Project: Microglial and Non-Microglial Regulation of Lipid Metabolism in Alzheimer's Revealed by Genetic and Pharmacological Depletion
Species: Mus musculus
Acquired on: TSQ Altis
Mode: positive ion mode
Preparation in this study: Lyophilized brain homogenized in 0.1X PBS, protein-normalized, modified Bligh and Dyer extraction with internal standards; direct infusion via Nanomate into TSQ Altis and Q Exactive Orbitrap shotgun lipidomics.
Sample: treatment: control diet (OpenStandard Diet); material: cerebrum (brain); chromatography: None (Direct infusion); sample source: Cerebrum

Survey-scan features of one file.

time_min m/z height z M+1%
0.82 685.0 1.9e5 - -
0.82 592.8 1.5e5 - -
0.83 943.2 2.0e5 - -
0.83 853.2 1.8e5 - -
0.83 625.7 1.5e5 - -
0.83 704.2 1.3e5 - -
0.83 663.7 1.2e5 - -
0.83 559.0 1.1e5 - -
0.85 635.0 1.8e5 - -
0.85 642.1 1.4e5 - -
0.90 985.9 2.0e5 - -
0.92 994.8 2.0e5 - -
0.92 994.0 1.9e5 - -
0.92 904.0 1.9e5 - -
0.92 637.8 1.8e5 - -
0.94 627.0 2.0e5 - -
0.94 664.8 1.9e5 - -
0.94 560.5 1.7e5 - -
0.94 552.7 1.6e5 - -
0.94 513.1 1.6e5 - -
0.95 639.0 1.8e5 - -
0.95 622.6 1.6e5 - -
0.95 611.1 1.5e5 - -
0.95 579.7 1.3e5 - -
0.97 906.4 1.7e5 - -
0.97 591.4 1.4e5 - -
0.97 540.2 1.0e5 - -
0.99 557.5 1.8e5 - -
0.99 556.3 1.3e5 - -
1.00 907.7 2.0e5 - -
1.00 961.4 2.0e5 1 92
1.00 924.3 1.9e5 - -
5.02 905.5 2.0e5 - -
5.02 960.5 2.0e5 - -
5.02 977.2 1.9e5 - -
5.02 666.0 1.5e5 - -
5.02 966.2 1.5e5 - -
5.04 937.1 2.0e5 - -
5.04 909.8 1.9e5 - -
5.04 650.2 1.6e5 - -
5.05 620.9 2.0e5 - -
5.05 902.2 2.0e5 - -
5.05 970.2 1.9e5 - -
5.06 613.8 1.9e5 - -
5.06 874.3 1.9e5 - -
5.08 929.0 2.0e5 - -
5.10 667.7 1.8e5 - -
5.12 920.5 1.9e5 - -
5.12 934.1 1.8e5 - -
5.12 954.2 1.7e5 - -
5.12 626.0 1.5e5 - -
5.13 932.7 2.0e5 - -
5.14 971.4 2.0e5 - -
5.14 918.6 1.9e5 - -
5.14 617.8 1.4e5 - -
5.17 882.4 2.0e5 - -
5.17 936.1 2.0e5 - -
5.17 614.7 1.9e5 - -
5.17 668.1 1.6e5 - -
5.18 634.3 1.7e5 - -
5.20 635.1 1.8e5 - -
5.20 965.3 1.6e5 - -
5.21 657.0 1.8e5 - -
5.22 982.2 1.8e5 - -
5.24 620.0 1.5e5 - -
5.28 641.1 1.7e5 - -
5.29 649.2 1.9e5 - -
5.29 671.9 1.7e5 - -
5.30 995.3 1.7e5 - -
5.34 986.2 2.0e5 - -
5.34 937.1 1.7e5 - -
5.34 699.8 1.5e5 - -
5.34 628.7 1.4e5 - -
5.36 610.4 1.5e5 - -
5.37 721.0 2.0e5 - -
5.37 667.5 1.8e5 - -
5.37 706.3 1.8e5 - -
5.37 708.1 1.7e5 - -
5.38 703.9 1.8e5 - -
5.38 606.0 1.8e5 - -
5.38 613.8 1.6e5 - -
5.40 910.0 2.0e5 - -
5.40 609.1 1.4e5 - -
5.41 729.2 2.0e5 - -
5.41 999.1 2.0e5 - -
5.41 644.5 1.9e5 - -
5.41 635.2 1.8e5 - -
5.41 636.0 1.5e5 - -
5.41 667.0 1.4e5 - -
5.42 676.9 1.8e5 - -
5.42 934.1 1.7e5 - -
5.42 642.6 1.5e5 - -
5.44 925.1 1.7e5 - -
5.44 621.7 1.5e5 - -
5.46 861.1 2.0e5 - -
5.46 917.2 1.8e5 - -
5.46 982.3 1.7e5 - -
5.46 712.9 1.3e5 - -
5.49 990.7 2.1e5 - -
5.49 979.2 1.8e5 - -
